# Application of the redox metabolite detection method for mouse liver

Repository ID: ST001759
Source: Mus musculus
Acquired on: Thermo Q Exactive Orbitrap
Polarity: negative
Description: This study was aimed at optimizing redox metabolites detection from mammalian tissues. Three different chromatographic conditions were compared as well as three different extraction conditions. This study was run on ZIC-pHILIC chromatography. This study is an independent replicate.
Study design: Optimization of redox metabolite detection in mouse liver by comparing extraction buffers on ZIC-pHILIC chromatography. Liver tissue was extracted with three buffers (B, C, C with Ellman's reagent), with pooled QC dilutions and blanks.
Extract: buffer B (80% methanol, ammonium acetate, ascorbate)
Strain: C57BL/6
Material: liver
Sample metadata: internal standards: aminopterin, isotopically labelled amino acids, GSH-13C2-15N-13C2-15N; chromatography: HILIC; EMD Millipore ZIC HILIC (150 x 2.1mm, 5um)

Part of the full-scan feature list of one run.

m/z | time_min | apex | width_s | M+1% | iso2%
379.100 | 8.25 | 3.5e4 | 3 | - | -
242.221 | 8.25 | 3.2e4 | 11 | - | -
324.058 | 8.25 | 3.2e4 | 5 | - | -
187.061 | 8.25 | 2.8e4 | 15 | - | -
345.104 | 8.27 | 7.9e4 | 11 | - | -
249.042 | 8.27 | 2.7e4 | 7 | - | -
226.996 | 8.27 | 9.5e4 | 11 | - | -
274.130 | 8.27 | 3.8e4 | 9 | - | -
145.124 | 8.27 | 3.5e4 | 36 | - | -
184.968 | 8.27 | 2.7e4 | 15 | - | -
139.985 | 8.30 | 1.4e5 | 6 | - | -
152.535 | 8.30 | 8.6e4 | 14 | - | -
174.041 | 8.30 | 6.3e4 | 17 | - | -
140.978 | 8.30 | 5.1e4 | 18 | - | -
247.040 | 8.30 | 4.5e4 | 12 | - | -
93.019 | 8.30 | 3.6e4 | 6 | - | -
153.092 | 8.30 | 2.9e4 | 32 | - | -
853.152 | 8.30 | 2.7e4 | 11 | - | -
262.907 | 8.30 | 2.4e4 | 9 | - | -
135.945 | 8.30 | 2.2e4 | 9 | - | -
172.958 | 8.33 | 1.7e5 | 18 | - | -
90.971 | 8.33 | 1.4e5 | 130 | - | -
217.048 | 8.33 | 8.7e4 | 15 | - | -
156.943 | 8.33 | 8.2e4 | 17 | - | -
228.932 | 8.33 | 7.7e4 | 13 | - | -
122.968 | 8.33 | 6.1e4 | 21 | - | -
206.950 | 8.33 | 5.4e4 | 20 | - | -
222.915 | 8.33 | 5.0e4 | 18 | - | -
204.913 | 8.33 | 4.3e4 | 17 | - | -
182.075 | 8.33 | 4.1e4 | 17 | - | -
127.040 | 8.33 | 3.5e4 | 27 | - | -
219.046 | 8.33 | 3.1e4 | 14 | - | -
154.015 | 8.33 | 2.7e4 | 9 | - | -
159.103 | 8.33 | 2.4e4 | 27 | - | -
103.004 | 8.33 | 2.3e4 | 23 | - | -
139.077 | 8.33 | 2.3e4 | 11 | - | -
370.070 | 8.35 | 1.1e5 | 12 | - | -
188.939 | 8.35 | 8.1e4 | 20 | - | -
162.960 | 8.35 | 7.5e4 | 14 | - | -
300.040 | 8.35 | 6.2e4 | 18 | - | -
154.947 | 8.35 | 5.5e4 | 20 | - | -
272.062 | 8.35 | 3.6e4 | 12 | - | -
414.034 | 8.35 | 2.7e4 | 8 | - | -
294.904 | 8.35 | 2.4e4 | 11 | - | -
94.030 | 8.35 | 2.4e4 | 9 | - | -
203.054 | 8.38 | 5.3e4 | 14 | - | -
392.052 | 8.38 | 5.3e4 | 11 | - | -
194.082 | 8.38 | 3.5e4 | 32 | - | -
209.067 | 8.38 | 3.1e4 | 15 | - | -
258.921 | 8.38 | 2.2e4 | 14 | - | -
96.977 | 8.40 | 8.8e4 | 8 | - | -
116.929 | 8.40 | 2.7e4 | 8 | - | -
194.940 | 8.40 | 2.6e4 | 17 | - | -
159.542 | 8.40 | 2.2e4 | 11 | - | -
315.093 | 8.43 | 7.5e4 | 17 | - | -
342.075 | 8.43 | 5.0e4 | 14 | - | -
83.014 | 8.43 | 4.2e4 | 11 | - | -
125.900 | 8.43 | 2.9e4 | 14 | - | -
290.088 | 8.43 | 2.6e4 | 9 | - | -
149.995 | 8.43 | 2.5e4 | 6 | - | -
369.121 | 8.45 | 1.4e5 | 9 | 17 | -
275.041 | 8.45 | 6.8e4 | 20 | - | -
132.067 | 8.45 | 4.3e4 | 11 | - | -
368.125 | 8.45 | 3.5e4 | 9 | - | -
161.057 | 8.45 | 3.3e4 | 11 | - | -
294.135 | 8.45 | 2.9e4 | 14 | - | -
196.011 | 8.45 | 2.8e4 | 15 | - | -
86.970 | 8.45 | 2.6e4 | 11 | - | -
398.119 | 8.45 | 2.6e4 | 9 | - | -
258.943 | 8.45 | 2.5e4 | 6 | - | -
169.098 | 8.45 | 2.3e4 | 14 | - | -
294.180 | 8.47 | 3.0e4 | 15 | - | -
155.994 | 8.48 | 1.0e5 | 18 | - | -
141.980 | 8.48 | 9.6e4 | 15 | - | -
397.116 | 8.48 | 5.9e4 | 9 | - | -
239.115 | 8.48 | 4.8e4 | 11 | - | -
218.950 | 8.48 | 4.7e4 | 12 | - | -
417.188 | 8.48 | 3.2e4 | 15 | - | -
199.098 | 8.48 | 2.9e4 | 15 | - | -
361.007 | 8.48 | 2.9e4 | 12 | - | -
218.033 | 8.48 | 2.8e4 | 9 | - | -
105.936 | 8.48 | 2.6e4 | 18 | - | -
174.956 | 8.48 | 2.6e4 | 8 | - | -
473.240 | 8.48 | 2.4e4 | 9 | - | -
118.966 | 8.48 | 2.4e4 | 9 | - | -
105.056 | 8.48 | 2.3e4 | 9 | - | -
280.029 | 8.50 | 6.9e4 | 9 | - | -
353.071 | 8.50 | 4.6e4 | 10 | - | -
385.116 | 8.50 | 4.5e4 | 9 | - | -
159.066 | 8.50 | 3.4e4 | 29 | - | -
146.961 | 8.50 | 3.0e4 | 12 | - | -
142.998 | 8.50 | 2.5e4 | 6 | - | -
427.127 | 8.50 | 2.5e4 | 12 | - | -
127.001 | 8.50 | 2.4e4 | 11 | - | -
435.135 | 8.50 | 2.3e4 | 13 | - | -
113.061 | 8.53 | 3.7e4 | 35 | - | -
201.113 | 8.53 | 2.9e4 | 30 | - | -
93.019 | 8.53 | 2.3e4 | 8 | - | -
397.227 | 8.53 | 2.2e4 | 4 | - | -
195.063 | 8.55 | 1.6e5 | 6 | - | -
90.028 | 8.55 | 8.2e4 | 12 | - | -
307.085 | 8.55 | 7.1e4 | 15 | - | -
257.025 | 8.55 | 5.4e4 | 12 | - | -
157.051 | 8.55 | 3.7e4 | 33 | - | -
324.083 | 8.57 | 7.6e4 | 14 | - | -
279.053 | 8.57 | 6.7e4 | 3 | - | -
322.083 | 8.58 | 1.4e5 | 14 | - | -
111.009 | 8.58 | 6.8e4 | 6 | - | -
200.054 | 8.58 | 5.4e4 | 6 | - | -
299.036 | 8.58 | 4.6e4 | 12 | - | -
233.007 | 8.58 | 4.4e4 | 6 | - | -
435.073 | 8.58 | 4.3e4 | 6 | - | -
261.059 | 8.58 | 3.5e4 | 10 | - | -
327.181 | 8.58 | 2.5e4 | 4 | - | -
267.144 | 8.58 | 2.3e4 | 3 | - | -
338.078 | 8.60 | 5.6e4 | 12 | - | -
358.025 | 8.60 | 4.6e4 | 9 | - | -
377.002 | 8.60 | 4.3e4 | 6 | - | -
125.900 | 8.60 | 4.2e4 | 12 | - | -
405.083 | 8.60 | 3.4e4 | 10 | - | -
92.025 | 8.60 | 3.3e4 | 7 | - | -
251.009 | 8.60 | 3.2e4 | 12 | - | -
247.063 | 8.60 | 2.9e4 | 15 | - | -
306.088 | 8.60 | 2.5e4 | 6 | - | -
415.097 | 8.60 | 2.3e4 | 4 | - | -
277.042 | 8.62 | 2.7e4 | 7 | - | -
299.025 | 8.63 | 1.9e5 | 17 | 12 | -
195.035 | 8.63 | 1.4e5 | 12 | - | -
221.047 | 8.63 | 6.2e4 | 6 | - | -
453.092 | 8.63 | 5.0e4 | 15 | - | -
289.054 | 8.63 | 5.0e4 | 10 | - | -
169.992 | 8.63 | 4.2e4 | 135 | - | -
96.985 | 8.63 | 3.9e4 | 26 | - | -
151.076 | 8.63 | 3.3e4 | 12 | - | -
159.067 | 8.63 | 3.3e4 | 6 | - | -
293.019 | 8.63 | 3.2e4 | 9 | - | -
331.000 | 8.63 | 3.1e4 | 6 | - | -
233.191 | 8.63 | 2.9e4 | 10 | - | -
433.066 | 8.63 | 2.6e4 | 4 | - | -
347.103 | 8.63 | 2.4e4 | 9 | - | -
195.122 | 8.65 | 1.0e5 | 10 | - | -
159.030 | 8.65 | 7.1e4 | 21 | - | -
195.027 | 8.65 | 6.2e4 | 7 | - | -
185.082 | 8.65 | 5.7e4 | 17 | - | -
205.052 | 8.65 | 4.7e4 | 15 | - | -
237.007 | 8.65 | 3.3e4 | 9 | - | -
252.073 | 8.65 | 2.4e4 | 4 | - | -
564.168 | 8.65 | 2.3e4 | 12 | - | -
414.095 | 8.67 | 6.2e4 | 12 | - | -
417.071 | 8.68 | 9.3e4 | 12 | 29 | -
375.115 | 8.68 | 7.8e4 | 18 | - | -
369.085 | 8.68 | 7.5e4 | 6 | - | -
479.089 | 8.68 | 5.5e4 | 16 | - | -
113.036 | 8.68 | 5.0e4 | 15 | - | -
123.062 | 8.68 | 4.2e4 | 6 | - | -
459.327 | 8.68 | 3.6e4 | 4 | - | -
136.040 | 8.68 | 3.5e4 | 6 | - | -
397.227 | 8.68 | 2.9e4 | 4 | - | -
245.114 | 8.68 | 2.8e4 | 7 | - | -
395.013 | 8.68 | 2.6e4 | 4 | - | -
253.010 | 8.68 | 2.5e4 | 6 | - | -
425.580 | 8.68 | 2.5e4 | 4 | - | -
397.097 | 8.68 | 2.5e4 | 3 | - | -
300.026 | 8.68 | 2.4e4 | 4 | - | -
372.087 | 8.68 | 2.3e4 | 3 | - | -
322.997 | 8.68 | 2.3e4 | 4 | - | -
332.057 | 8.70 | 1.6e5 | 12 | - | -
144.111 | 8.70 | 1.0e5 | 238 | - | -
72.993 | 8.70 | 8.4e4 | 7 | - | -
372.103 | 8.70 | 7.2e4 | 9 | - | -
298.028 | 8.70 | 4.1e4 | 19 | - | -
401.111 | 8.70 | 4.0e4 | 7 | - | -
394.084 | 8.70 | 3.8e4 | 7 | - | -
244.031 | 8.70 | 3.1e4 | 4 | - | -
239.201 | 8.70 | 3.0e4 | 4 | - | -
229.988 | 8.70 | 2.9e4 | 4 | - | -
233.007 | 8.70 | 2.8e4 | 3 | - | -
225.186 | 8.70 | 2.7e4 | 7 | - | -
422.589 | 8.70 | 2.5e4 | 4 | - | -
329.065 | 8.70 | 2.2e4 | 4 | - | -
262.153 | 8.70 | 2.2e4 | 6 | - | -
143.556 | 8.73 | 1.4e5 | 15 | - | -
422.089 | 8.73 | 1.1e5 | 4 | - | -
332.084 | 8.73 | 7.6e4 | 8 | - | -
267.072 | 8.73 | 4.7e4 | 12 | - | -
352.093 | 8.73 | 4.0e4 | 13 | - | -
381.102 | 8.73 | 4.0e4 | 7 | - | -
340.078 | 8.73 | 4.0e4 | 10 | - | -
245.012 | 8.73 | 3.9e4 | 4 | - | -
252.030 | 8.73 | 3.4e4 | 4 | - | -
562.168 | 8.73 | 3.0e4 | 9 | - | -
326.077 | 8.73 | 2.8e4 | 4 | - | -
141.017 | 8.75 | 1.2e5 | 36 | - | -
195.069 | 8.75 | 1.1e5 | 12 | - | -
563.165 | 8.75 | 1.1e5 | 12 | - | -
141.019 | 8.75 | 5.5e4 | 15 | - | -
383.075 | 8.75 | 5.4e4 | 9 | - | -
73.793 | 8.75 | 4.8e4 | 10 | - | -
305.212 | 8.75 | 4.4e4 | 4 | - | -
686.604 | 8.75 | 4.3e4 | 4 | - | -
